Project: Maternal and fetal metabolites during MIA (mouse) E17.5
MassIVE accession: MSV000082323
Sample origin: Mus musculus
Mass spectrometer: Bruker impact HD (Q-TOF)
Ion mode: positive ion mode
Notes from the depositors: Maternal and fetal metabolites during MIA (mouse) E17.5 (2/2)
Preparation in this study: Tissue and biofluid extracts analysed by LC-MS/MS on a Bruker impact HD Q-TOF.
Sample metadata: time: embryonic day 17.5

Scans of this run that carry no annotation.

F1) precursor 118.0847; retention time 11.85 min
116.968 15.52%; 117.959 23.55%; 117.976 9.97%; 118.084 100.00%; 118.121 8.03%

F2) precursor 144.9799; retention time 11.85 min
85.038 19.12%; 116.951 7.17%; 117.976 26.61%; 119.967 7.85%; 121.965 100.00%; 131.960 48.46%; 144.980 78.86%

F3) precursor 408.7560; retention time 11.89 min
95.129 37.84%; 145.005 43.24%; 163.012 32.42%; 165.113 37.84%; 177.001 25.68%; 182.053 32.42%; 184.983 100.00%; 191.001 32.42%; 195.066 36.47%; 199.016 33.79%; 229.024 29.74%; 242.078 37.84%; 295.158 28.37%; 295.200 27.03%; 296.198 27.03%; 310.004 39.18%; 313.116 31.08%; 314.019 28.37%; 329.165 29.74%; 331.175 51.37%; 341.170 32.42%; 349.182 25.68%; 357.192 86.47%; 358.217 45.95%; 360.191 31.08%; 388.242 36.47%; 390.375 27.03%; 396.262 27.03%

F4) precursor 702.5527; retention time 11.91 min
184.072 100.00%; 185.074 4.88%; 313.271 4.06%; 339.289 7.56%; 702.556 14.75%

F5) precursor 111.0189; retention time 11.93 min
79.002 4.90%; 83.998 33.89%; 88.002 100.00%; 97.007 22.45%; 98.004 23.27%; 100.014 25.71%; 109.017 26.93%

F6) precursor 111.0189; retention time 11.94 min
78.997 31.23%; 81.999 23.07%; 88.004 100.00%; 91.003 12.22%; 97.010 88.67%; 100.011 14.93%; 106.013 26.71%; 109.018 9.95%

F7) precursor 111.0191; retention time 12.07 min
78.999 12.85%; 88.001 60.25%; 89.003 30.93%; 91.009 15.26%; 97.008 100.00%; 99.008 9.23%; 100.011 26.10%; 106.015 34.55%; 109.016 23.29%

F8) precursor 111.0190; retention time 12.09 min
88.004 73.29%; 91.008 11.88%; 97.009 100.00%; 99.993 13.37%; 102.954 10.39%; 106.013 15.84%; 107.017 14.86%; 108.967 5.44%; 109.017 44.56%

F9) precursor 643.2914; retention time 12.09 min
89.058 2.51%; 117.086 2.61%; 124.074 1.77%; 171.027 2.51%; 253.056 2.33%; 375.161 2.42%; 418.279 2.42%; 453.149 3.45%; 603.421 1.95%; 622.324 2.23%; 623.303 2.33%; 623.458 2.14%; 623.497 2.23%; 624.318 1.21%; 629.851 1.49%; 634.253 1.86%; 640.357 1.68%; 640.413 5.49%; 640.528 5.87%; 640.686 1.68%; 640.915 4.28%; 641.336 1.49%; 641.417 2.23%; 641.521 2.33%; 643.289 100.00%

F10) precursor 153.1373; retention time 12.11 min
115.962 4.60%; 153.137 100.00%

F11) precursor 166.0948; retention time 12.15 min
98.055 9.23%; 115.964 10.00%; 124.087 44.24%; 125.068 12.30%; 125.103 8.84%; 148.085 9.61%; 149.059 5.77%; 166.097 100.00%

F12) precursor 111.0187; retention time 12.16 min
79.000 33.11%; 88.003 100.00%; 93.001 16.20%; 97.006 64.06%; 98.997 20.42%; 100.013 19.02%; 106.015 16.20%

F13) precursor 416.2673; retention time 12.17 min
85.027 7.35%; 109.036 6.16%; 120.058 7.35%; 167.007 6.96%; 167.035 5.96%; 173.013 5.76%; 181.025 12.13%; 230.083 5.96%; 232.059 10.93%; 239.243 6.16%; 282.278 7.35%; 283.119 6.36%; 313.157 6.16%; 339.180 6.36%; 356.204 9.74%; 371.740 6.56%; 395.754 100.00%; 396.251 54.69%; 396.755 34.99%; 397.257 27.64%; 397.757 9.34%; 404.719 6.36%; 404.755 56.64%; 405.257 23.66%; 405.759 27.44%; 406.259 12.13%; 414.258 9.14%; 414.378 6.36%

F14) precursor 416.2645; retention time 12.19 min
85.026 9.74%; 127.034 6.70%; 145.048 17.85%; 164.994 6.09%; 167.934 6.49%; 218.051 12.78%; 219.975 6.09%; 260.048 5.48%; 280.074 7.91%; 314.177 6.09%; 324.723 5.68%; 332.734 6.09%; 393.271 6.49%; 394.254 5.88%; 394.748 5.48%; 395.753 100.00%; 396.188 6.09%; 396.254 49.71%; 396.662 5.88%; 396.754 41.99%; 397.254 13.39%; 397.737 8.92%; 404.756 38.94%; 405.178 5.48%; 405.260 34.28%; 405.762 26.78%; 406.251 8.11%; 410.083 8.11%

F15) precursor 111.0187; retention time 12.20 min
78.996 13.05%; 83.990 17.40%; 88.003 68.95%; 97.009 100.00%; 97.999 14.90%; 100.011 61.47%; 106.012 24.84%; 109.022 19.87%

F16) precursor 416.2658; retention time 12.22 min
85.028 9.39%; 145.045 8.56%; 169.970 9.94%; 184.031 8.29%; 184.071 8.84%; 195.065 14.09%; 200.020 11.05%; 204.986 8.56%; 218.049 11.05%; 234.078 11.05%; 297.120 8.29%; 354.239 9.39%; 387.247 9.12%; 395.695 9.12%; 395.753 100.00%; 396.252 62.16%; 396.754 31.23%; 397.746 26.51%; 399.927 8.56%; 404.718 10.50%; 404.752 42.53%; 404.790 10.50%; 405.258 21.55%; 405.778 10.77%; 406.253 16.03%; 406.755 8.29%; 406.789 8.56%; 407.742 10.77%

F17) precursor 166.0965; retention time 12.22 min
84.042 9.06%; 107.048 11.02%; 115.961 7.48%; 120.078 12.99%; 123.091 10.24%; 124.085 25.59%; 125.089 8.27%; 140.941 10.24%; 147.985 6.70%; 148.065 12.60%; 149.054 12.60%; 166.098 100.00%

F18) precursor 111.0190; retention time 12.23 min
83.996 14.28%; 84.106 13.54%; 88.003 100.00%; 97.009 67.68%; 106.012 34.59%

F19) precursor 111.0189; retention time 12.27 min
78.998 61.96%; 83.997 17.60%; 88.002 73.93%; 97.007 96.48%; 98.005 17.60%; 100.015 100.00%; 106.011 42.26%

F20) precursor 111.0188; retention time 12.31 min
78.998 17.46%; 88.002 56.35%; 97.007 100.00%; 100.014 23.80%; 109.023 27.78%

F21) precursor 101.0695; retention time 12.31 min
89.000 19.92%; 94.001 7.30%; 99.011 7.69%; 101.069 100.00%

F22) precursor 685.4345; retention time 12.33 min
184.072 100.00%; 685.434 29.52%

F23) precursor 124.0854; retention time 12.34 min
83.058 1.37%; 101.945 1.18%; 124.085 100.00%

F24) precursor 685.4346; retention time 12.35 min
184.072 100.00%; 685.437 52.10%

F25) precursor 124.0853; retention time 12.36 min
102.955 1.46%; 117.958 1.84%; 122.021 1.19%; 124.085 100.00%

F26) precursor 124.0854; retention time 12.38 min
77.958 1.94%; 82.029 2.08%; 107.058 1.32%; 122.031 2.08%; 124.085 100.00%

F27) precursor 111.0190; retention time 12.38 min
78.998 37.87%; 79.998 10.68%; 88.003 100.00%; 89.000 31.54%; 96.941 11.65%; 97.009 67.97%; 100.012 25.73%

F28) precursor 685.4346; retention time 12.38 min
124.995 5.60%; 184.073 100.00%; 185.077 4.19%; 545.451 4.09%; 665.450 4.14%; 685.434 98.14%

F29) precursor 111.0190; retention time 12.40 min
78.999 72.71%; 88.002 100.00%; 89.005 28.10%; 97.007 24.79%; 98.007 28.10%; 100.015 42.14%; 111.019 26.44%

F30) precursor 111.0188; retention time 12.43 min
88.004 100.00%; 89.000 19.46%; 97.007 79.88%; 98.003 18.79%; 99.004 22.14%; 100.011 20.13%; 111.021 26.86%

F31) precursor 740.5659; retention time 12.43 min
146.979 1.17%; 175.123 1.08%; 184.071 16.05%; 185.078 2.00%; 186.077 1.29%; 203.050 1.20%; 236.101 0.96%; 267.084 1.02%; 290.774 1.48%; 425.339 0.92%; 436.275 0.96%; 544.883 1.02%; 560.508 5.58%; 597.484 1.51%; 598.479 0.96%; 598.512 1.20%; 603.547 1.70%; 605.542 0.96%; 683.478 0.96%; 684.503 1.17%; 736.574 2.03%; 737.466 1.02%; 737.510 0.96%; 737.586 2.06%; 737.629 1.17%; 738.493 3.73%; 738.578 1.20%; 740.564 100.00%

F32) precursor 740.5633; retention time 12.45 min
86.093 2.43%; 95.089 2.11%; 124.995 2.50%; 126.991 2.11%; 136.941 2.11%; 184.072 28.88%; 185.071 11.66%; 265.253 3.44%; 462.867 2.89%; 486.004 2.82%; 558.476 2.58%; 560.505 5.16%; 597.487 5.01%; 598.487 5.79%; 599.502 2.35%; 603.554 5.16%; 652.534 2.35%; 680.447 2.19%; 682.490 2.66%; 683.503 3.52%; 684.507 2.66%; 684.555 2.35%; 734.524 2.35%; 736.577 3.52%; 737.297 2.43%; 737.594 3.99%; 738.496 7.04%; 740.561 100.00%

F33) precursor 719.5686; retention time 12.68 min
184.072 100.00%; 185.077 5.38%; 252.264 4.26%; 264.269 20.28%; 265.271 4.68%; 518.490 5.08%; 536.500 14.28%; 537.513 5.80%; 698.557 13.79%; 699.558 9.19%; 719.567 49.00%

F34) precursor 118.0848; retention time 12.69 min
76.930 6.36%; 118.084 100.00%

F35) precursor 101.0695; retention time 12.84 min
89.002 4.87%; 98.007 7.22%; 101.069 100.00%

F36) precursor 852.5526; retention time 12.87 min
86.096 9.88%; 146.980 18.02%; 184.070 12.90%; 223.061 22.33%; 225.043 21.97%; 266.996 15.93%; 281.050 15.70%; 285.008 17.91%; 299.059 25.00%; 355.066 71.97%; 356.071 14.07%; 357.067 13.37%; 359.025 21.04%; 360.026 9.65%; 371.100 34.18%; 372.102 9.65%; 429.088 12.90%; 445.114 21.97%; 447.117 12.67%; 669.480 24.41%; 670.493 13.02%; 793.481 31.62%; 807.995 30.59%; 850.061 13.49%; 850.265 12.56%; 850.640 11.05%; 850.674 12.21%; 852.547 100.00%

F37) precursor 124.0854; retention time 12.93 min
83.060 2.43%; 124.085 100.00%

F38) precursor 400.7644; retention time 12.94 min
164.006 6.71%; 165.994 9.96%; 172.027 6.32%; 182.036 8.62%; 183.038 6.71%; 184.071 100.00%; 185.077 12.26%; 224.031 10.16%; 231.015 6.32%; 254.049 9.96%; 256.021 7.09%; 270.015 12.65%; 272.008 7.28%; 293.151 7.28%; 294.150 8.81%; 302.161 6.32%; 371.247 25.10%; 371.744 14.94%; 372.757 12.45%; 373.244 7.28%; 373.745 7.86%; 380.251 20.69%; 380.752 28.15%; 381.256 25.85%; 389.258 82.18%; 389.765 20.69%; 390.255 19.92%; 390.423 10.53%

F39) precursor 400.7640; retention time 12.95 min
91.054 8.72%; 150.977 14.40%; 169.011 8.11%; 184.072 100.00%; 184.185 7.10%; 199.940 8.72%; 210.060 7.10%; 227.032 6.49%; 236.049 10.55%; 239.993 9.53%; 268.090 7.91%; 290.103 7.91%; 294.152 13.39%; 300.671 7.10%; 320.162 10.35%; 370.235 11.56%; 370.260 7.91%; 371.249 33.67%; 371.736 16.43%; 374.253 9.12%; 380.255 53.37%; 380.691 9.53%; 381.253 15.42%; 389.252 78.91%; 389.755 30.03%; 390.256 45.85%; 390.757 8.11%; 391.250 16.03%

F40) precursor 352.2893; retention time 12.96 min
85.063 4.02%; 86.093 9.81%; 125.000 23.63%; 125.081 4.66%; 184.073 100.00%; 185.074 16.08%; 221.230 5.15%; 239.225 5.15%; 256.160 4.50%; 256.259 9.00%; 257.868 4.02%; 264.264 44.70%; 265.278 8.36%; 343.285 9.33%; 343.707 7.88%; 343.781 8.04%

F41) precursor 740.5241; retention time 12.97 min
96.085 8.81%; 123.117 9.32%; 184.073 59.72%; 200.018 8.31%; 237.215 9.07%; 263.230 11.58%; 316.679 8.81%; 338.273 8.06%; 347.049 8.31%; 542.486 19.14%; 558.428 9.32%; 597.489 26.44%; 599.435 10.83%; 599.506 100.00%; 600.404 10.58%; 600.509 54.64%; 601.504 12.09%; 603.540 9.83%; 666.477 22.92%; 667.476 16.63%; 683.481 14.61%; 684.504 11.08%; 725.550 19.65%; 726.556 23.43%; 737.536 9.07%; 738.503 8.81%; 738.550 10.58%; 740.524 55.91%

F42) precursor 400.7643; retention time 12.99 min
142.982 7.82%; 155.017 7.06%; 184.073 100.00%; 185.074 12.40%; 194.051 8.78%; 213.066 7.82%; 218.197 7.64%; 222.965 7.82%; 223.057 8.97%; 226.181 7.25%; 237.062 7.06%; 294.159 11.83%; 295.163 8.97%; 297.675 8.20%; 371.242 38.35%; 371.745 11.64%; 372.249 13.93%; 372.751 8.97%; 378.742 12.78%; 380.251 71.78%; 380.745 10.88%; 381.251 25.00%; 382.257 14.50%; 382.747 10.69%; 384.463 8.01%; 389.253 94.68%; 389.755 44.85%; 390.255 57.08%

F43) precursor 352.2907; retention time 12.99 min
103.068 5.00%; 125.000 23.57%; 184.070 100.00%; 185.076 10.71%; 221.226 4.28%; 239.111 8.33%; 239.239 5.71%; 239.781 4.05%; 241.106 6.19%; 256.258 9.52%; 262.250 5.24%; 264.267 95.46%; 265.269 19.04%; 266.280 5.24%; 276.158 7.14%; 279.154 7.38%; 297.004 4.28%; 333.200 4.28%; 343.285 22.62%; 343.788 12.14%

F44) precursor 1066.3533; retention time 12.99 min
146.980 7.42%; 184.072 100.00%; 185.073 5.36%; 542.491 21.12%; 543.492 12.01%; 666.484 19.90%; 667.471 8.80%; 703.578 44.60%; 704.580 38.40%; 705.588 7.12%; 725.555 51.66%; 726.554 24.26%

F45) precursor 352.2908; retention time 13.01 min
84.080 5.21%; 85.099 5.03%; 124.999 8.26%; 126.132 4.31%; 162.102 4.31%; 184.071 100.00%; 185.073 6.64%; 239.221 4.85%; 256.267 4.49%; 264.266 75.93%; 265.267 6.46%; 301.736 8.26%; 315.755 4.85%; 323.132 4.13%; 343.238 4.85%; 343.286 52.05%; 343.785 23.34%

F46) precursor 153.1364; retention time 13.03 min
93.999 4.73%; 107.058 4.30%; 124.087 7.10%; 153.136 100.00%

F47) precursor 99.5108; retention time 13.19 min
78.997 33.33%; 83.995 37.18%; 88.002 100.00%; 97.006 74.37%; 98.002 66.65%

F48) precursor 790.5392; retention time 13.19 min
124.998 5.81%; 184.072 100.00%; 185.076 4.71%; 605.548 7.92%; 649.518 68.16%; 650.522 34.62%; 651.528 6.29%; 786.598 9.53%; 787.602 14.67%; 788.612 26.98%; 790.539 52.20%

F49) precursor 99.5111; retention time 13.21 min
78.997 80.47%; 82.065 31.71%; 88.003 100.00%; 89.000 23.17%; 97.010 30.49%; 98.006 50.00%

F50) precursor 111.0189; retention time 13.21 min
78.998 52.93%; 79.997 14.12%; 83.993 9.12%; 88.003 100.00%; 89.004 23.83%; 91.007 7.94%; 97.009 77.93%; 98.003 20.00%; 100.010 28.54%; 106.011 10.88%; 109.016 45.00%

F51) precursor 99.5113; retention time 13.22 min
74.935 8.77%; 78.998 33.33%; 88.002 100.00%; 89.002 22.46%; 90.003 13.68%; 96.983 15.09%; 97.007 71.58%; 97.998 20.35%
